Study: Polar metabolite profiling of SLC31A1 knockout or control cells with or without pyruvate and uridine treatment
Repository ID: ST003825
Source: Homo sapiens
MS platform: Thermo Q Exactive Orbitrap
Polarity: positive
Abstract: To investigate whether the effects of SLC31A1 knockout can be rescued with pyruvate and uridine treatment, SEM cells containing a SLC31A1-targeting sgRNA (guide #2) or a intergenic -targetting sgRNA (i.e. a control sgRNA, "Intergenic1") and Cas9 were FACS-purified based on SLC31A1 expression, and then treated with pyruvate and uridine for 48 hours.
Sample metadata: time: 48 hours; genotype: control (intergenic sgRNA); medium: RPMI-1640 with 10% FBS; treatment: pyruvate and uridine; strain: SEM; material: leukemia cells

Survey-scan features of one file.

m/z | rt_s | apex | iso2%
312.891 | 1099 | 7.3e5 | -
268.902 | 1099 | 6.3e5 | -
94.929 | 1099 | 6.0e5 | -
144.927 | 1100 | 3.9e7 | 6
176.875 | 1100 | 1.1e6 | -
412.821 | 1100 | 1.0e6 | -
478.793 | 1100 | 6.4e5 | -
306.857 | 1102 | 3.1e6 | 13
372.828 | 1102 | 1.5e6 | 14
146.165 | 1102 | 1.4e6 | -
350.846 | 1102 | 7.3e5 | -
129.138 | 1102 | 4.2e5 | -
266.865 | 1103 | 4.7e6 | 14
78.956 | 1103 | 3.1e6 | -
200.894 | 1103 | 2.1e6 | -
428.794 | 1103 | 4.9e5 | -
160.901 | 1106 | 1.7e7 | 15
282.839 | 1106 | 1.7e6 | 22
94.929 | 1106 | 1.6e6 | -
322.831 | 1106 | 1.1e6 | -
176.875 | 1108 | 2.6e6 | -
388.802 | 1108 | 6.0e5 | -
178.873 | 1108 | 5.8e5 | -
216.868 | 1109 | 4.8e5 | -
74.096 | 1181 | 9.1e5 | -
128.953 | 1190 | 1.4e6 | -
212.095 | 1192 | 5.1e5 | -
146.165 | 1197 | 8.8e5 | -
